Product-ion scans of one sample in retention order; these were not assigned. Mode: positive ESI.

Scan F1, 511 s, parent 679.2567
337.1080  48, 338.1111  12, 365.1390  100, 366.1429  24

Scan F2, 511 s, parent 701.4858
184.0745  35, 337.1054  6, 339.2880  6, 365.1373  26, 698.4884  9, 699.4492  13, 699.5009  14, 701.4901  100

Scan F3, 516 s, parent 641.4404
117.0924  4, 175.1336  4, 325.2003  10, 326.2037  3, 337.1078  8, 447.2960  3, 621.4338  2, 638.4531  2, 639.4603  2, 641.4404  100

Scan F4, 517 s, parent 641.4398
117.0921  2, 175.1349  3, 303.1443  2, 325.2009  10, 337.1062  11, 338.1094  2, 389.2529  2, 447.2994  4, 563.3781  2, 641.4388  100

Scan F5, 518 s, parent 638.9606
117.0923  38, 157.1045  18, 175.1353  40, 233.1788  17, 303.1445  17, 325.2000  100, 331.2097  17, 337.1060  79, 389.2505  24, 505.3387  19

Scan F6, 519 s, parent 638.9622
117.0915  22, 215.1461  12, 325.2006  100, 326.2062  19, 337.1064  60, 389.2560  13, 447.2947  16, 505.3374  13, 635.4266  13, 637.4475  22

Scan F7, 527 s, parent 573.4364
261.1115  9, 337.1061  13, 338.1145  3, 365.1353  5, 366.1406  1, 411.3633  2, 571.4152  3, 573.4378  100

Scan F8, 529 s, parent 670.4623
117.0903  4, 175.1361  3, 365.1389  5, 389.2558  3, 447.2961  3, 563.3778  2, 621.4318  2, 667.5182  4, 668.5171  2, 670.4627  100

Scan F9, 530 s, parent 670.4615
117.0920  3, 175.1334  2, 365.1357  3, 389.2501  2, 407.2073  2, 447.3008  3, 505.3405  3, 563.3817  2, 667.5173  3, 670.4623  100

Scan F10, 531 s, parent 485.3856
466.3923  3, 485.3839  100

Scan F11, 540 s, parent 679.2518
337.1049  45, 338.1093  12, 365.1365  100, 366.1395  18

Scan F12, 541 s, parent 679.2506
117.0914  4, 337.1054  48, 338.1085  8, 365.1362  100, 366.1406  23

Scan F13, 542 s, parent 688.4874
117.0911  100, 157.1026  35, 157.1236  36, 175.1335  81, 313.1976  33, 389.2523  73, 447.2939  72, 505.3354  48, 563.3730  54, 621.4186  47

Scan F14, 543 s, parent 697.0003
117.0908  100, 175.1323  66, 233.1755  62, 389.2520  84, 447.2925  90, 505.3320  95, 563.3806  79, 621.4177  48, 693.4570  64, 694.4611  39

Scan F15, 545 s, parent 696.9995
115.0751  43, 117.0914  100, 175.1333  75, 186.1243  49, 233.1741  48, 389.2521  72, 447.2920  97, 505.3322  96, 563.3766  46, 621.4134  74

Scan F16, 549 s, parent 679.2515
337.1053  44, 338.1085  8, 365.1363  100, 366.1395  21

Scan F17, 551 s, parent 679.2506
337.1052  43, 338.1079  9, 365.1360  100, 366.1395  18

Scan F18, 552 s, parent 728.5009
117.0914  4, 184.0735  5, 389.2484  4, 447.2917  4, 724.9690  5, 725.4995  18, 725.8336  20, 726.1683  14, 726.4980  6, 728.4993  100

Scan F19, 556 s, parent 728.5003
117.0916  4, 175.1325  4, 337.1063  5, 447.2932  4, 505.3357  4, 725.4997  11, 725.8336  13, 726.1690  9, 726.5015  4, 728.4990  100

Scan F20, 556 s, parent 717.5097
115.0744  46, 117.0909  97, 175.1332  93, 233.1759  41, 389.2514  100, 447.2924  99, 505.3348  79, 563.3752  74, 621.4207  55, 679.4602  49

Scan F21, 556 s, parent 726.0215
117.0908  90, 175.1330  69, 233.1763  45, 337.1042  63, 389.2524  76, 447.2943  100, 505.3340  58, 563.3753  79, 621.4228  60, 679.4585  64

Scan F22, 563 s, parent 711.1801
87.0460  21, 108.0862  29, 117.0905  32, 137.1066  16, 157.1228  21, 175.1325  29, 233.1732  23, 337.1047  18, 365.1356  100, 366.1408  71

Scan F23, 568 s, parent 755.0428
117.0907  82, 157.1044  41, 175.1331  70, 184.0740  100, 186.1251  43, 389.2511  76, 447.2934  97, 505.3344  74, 563.3770  62, 621.4161  58

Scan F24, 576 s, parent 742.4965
87.0446  4, 157.1220  5, 184.0741  15, 506.3354  5, 601.5206  8, 603.5328  15, 604.5378  5, 739.5186  4, 739.5768  5, 742.4966  100

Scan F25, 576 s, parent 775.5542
117.0906  100, 157.1213  39, 175.1334  82, 233.1741  39, 389.2513  42, 447.2950  57, 505.3362  59, 563.3770  54, 621.4190  41, 679.4578  35

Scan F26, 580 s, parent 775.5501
115.0758  54, 117.0913  100, 175.1331  80, 233.1756  45, 389.2508  66, 447.2931  82, 505.3338  67, 563.3753  59, 621.4160  50, 679.4609  42

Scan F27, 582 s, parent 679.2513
337.1050  46, 338.1075  9, 365.1360  100, 366.1393  21

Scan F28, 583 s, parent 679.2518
337.1049  47, 338.1073  9, 365.1360  100, 366.1394  22, 367.1424  4

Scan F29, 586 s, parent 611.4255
115.1112  2, 117.0945  2, 173.1537  4, 205.2006  2, 267.1557  2, 284.2935  2, 594.5829  2, 608.1641  2, 609.3412  9, 611.4260  100

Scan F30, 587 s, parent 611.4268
267.1530  2, 337.1050  3, 365.1392  2, 366.1391  2, 545.3712  2, 594.5857  3, 609.3433  14, 611.4279  100

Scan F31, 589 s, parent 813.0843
117.0910  95, 175.1336  100, 186.1249  62, 389.2508  93, 447.2934  100, 505.3347  96, 563.3776  83, 621.4188  83, 679.4610  74, 737.4991  62

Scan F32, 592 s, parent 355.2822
308.9028  4, 355.2818  100

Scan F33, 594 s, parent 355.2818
354.4101  32, 355.2840  100, 355.4202  15

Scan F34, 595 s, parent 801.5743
115.0755  52, 117.0914  100, 175.1329  72, 389.2519  62, 447.2929  80, 505.3356  61, 563.3766  61, 621.4194  57, 679.4587  55, 737.5029  52

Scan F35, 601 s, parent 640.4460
173.1525  6, 325.1988  19, 326.1995  4, 337.1040  15, 338.1074  3, 365.1328  3, 637.5336  3, 640.4474  100

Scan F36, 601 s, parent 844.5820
117.0913  6, 175.1327  4, 389.2528  5, 447.2932  6, 505.3337  7, 563.3779  5, 621.4188  7, 679.4598  4, 737.5035  5, 844.5836  100

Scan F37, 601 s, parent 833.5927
117.0911  94, 157.1225  40, 175.1335  100, 233.1739  48, 389.2533  54, 447.2926  70, 505.3365  51, 563.3773  51, 621.4161  50, 679.4575  49

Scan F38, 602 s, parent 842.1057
117.0911  100, 175.1342  88, 233.1752  60, 389.2523  68, 447.2936  94, 505.3335  89, 563.3773  84, 621.4187  83, 679.4625  71, 737.5053  61

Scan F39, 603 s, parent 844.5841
117.0910  6, 389.2503  5, 447.2945  6, 505.3336  5, 563.3773  6, 621.4184  6, 679.4617  6, 737.5027  4, 795.5453  4, 844.5837  100

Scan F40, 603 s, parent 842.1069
117.0914  95, 175.1338  85, 186.1243  59, 389.2516  73, 447.2933  100, 505.3365  96, 563.3771  80, 621.4196  92, 679.4608  73, 737.5037  59

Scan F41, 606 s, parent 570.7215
174.0709  12, 203.0943  8, 209.0315  7, 232.1154  12, 249.0642  14, 337.1088  10, 389.2517  9, 423.1862  7, 447.2892  6, 570.7186  100

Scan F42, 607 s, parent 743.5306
117.0907  71, 175.1337  76, 389.2533  76, 409.2670  92, 438.2885  83, 447.2928  100, 467.3078  91, 496.3279  81, 679.4593  78, 737.5019  96

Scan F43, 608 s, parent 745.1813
117.0914  9, 389.2515  8, 409.2682  12, 438.2899  13, 447.2900  10, 467.3074  9, 496.3319  10, 525.3505  8, 737.5063  9, 745.1809  100

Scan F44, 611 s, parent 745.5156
117.0917  10, 389.2531  9, 409.2666  12, 438.2870  18, 447.2935  10, 467.3102  13, 496.3308  12, 679.4604  9, 737.5001  9, 745.5150  100

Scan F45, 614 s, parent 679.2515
337.1048  50, 338.1092  10, 365.1360  100, 366.1401  20

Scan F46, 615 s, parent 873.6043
117.0909  7, 186.1243  6, 447.2934  7, 505.3356  7, 563.3762  7, 621.4159  8, 679.4588  8, 737.5027  6, 795.5413  5, 873.6035  100

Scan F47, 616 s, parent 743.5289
117.0911  69, 389.2529  83, 409.2662  87, 438.2902  83, 447.2936  100, 467.3075  92, 496.3342  71, 505.3340  73, 679.4617  67, 737.5038  91

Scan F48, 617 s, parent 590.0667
174.0722  9, 203.0958  5, 232.1149  7, 249.0632  5, 365.1476  4, 389.2497  4, 447.2951  5, 505.3320  5, 563.3770  6, 590.0672  100

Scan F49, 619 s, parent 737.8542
117.0909  93, 175.1326  68, 389.2524  72, 409.2672  67, 438.2879  74, 447.2937  100, 467.3094  80, 496.3297  67, 505.3356  79, 621.4180  68

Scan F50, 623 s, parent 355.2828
105.0337  7, 355.2827  100

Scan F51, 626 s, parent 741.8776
117.0909  100, 175.1335  70, 409.2658  75, 438.2902  97, 447.2941  79, 467.3108  100, 496.3321  73, 621.4226  68, 679.4615  70, 737.5048  70

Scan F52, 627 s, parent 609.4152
117.0924  5, 174.0730  9, 203.0937  7, 249.0621  5, 389.2516  8, 438.2825  5, 447.2898  8, 505.3358  7, 563.3782  4, 609.4142  100

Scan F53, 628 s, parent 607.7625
117.0919  64, 174.0722  50, 203.0929  61, 232.1136  71, 380.2445  54, 389.2527  54, 447.2931  100, 467.3108  43, 505.3335  78, 563.3770  62

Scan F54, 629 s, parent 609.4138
117.0910  5, 174.0717  8, 203.0934  5, 232.1142  7, 389.2540  6, 409.2673  4, 447.2933  9, 505.3347  4, 563.3757  4, 609.4133  100

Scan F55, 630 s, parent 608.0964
117.0909  58, 174.0721  51, 175.1343  44, 203.0921  71, 232.1152  46, 389.2527  100, 409.2669  58, 447.2953  63, 505.3341  76, 563.3767  63

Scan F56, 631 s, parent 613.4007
174.0720  16, 203.0934  13, 232.1139  12, 249.0639  13, 365.1473  13, 563.3792  12, 609.7488  40, 610.0841  100, 610.4183  60, 610.7532  19

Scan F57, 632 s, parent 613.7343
174.0731  44, 203.0930  44, 247.0486  26, 249.0645  24, 307.1021  31, 505.3336  34, 563.3749  26, 610.0828  50, 610.4170  100, 610.7497  49

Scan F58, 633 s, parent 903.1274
117.0914  7, 175.1336  6, 447.2917  8, 505.3370  8, 563.3770  7, 621.4167  8, 679.4625  9, 737.5051  8, 795.5429  7, 903.1288  100

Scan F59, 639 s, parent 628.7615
117.0890  7, 155.0799  6, 174.0724  6, 203.0942  8, 389.2511  10, 447.2928  11, 496.3297  6, 505.3392  10, 563.3815  11, 628.7616  100

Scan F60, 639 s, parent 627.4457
115.0758  53, 117.0923  57, 203.0921  44, 232.1159  48, 389.2514  55, 447.2907  70, 505.3362  49, 563.3801  58, 621.4164  78, 624.0345  100

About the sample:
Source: Homo sapiens
MS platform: maXis
Preparation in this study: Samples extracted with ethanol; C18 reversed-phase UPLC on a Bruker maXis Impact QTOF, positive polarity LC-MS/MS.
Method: C18 RP-UPLC maXis Impact positive mode
Clinical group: healthy late preterm infant
Material: oral cavity swab
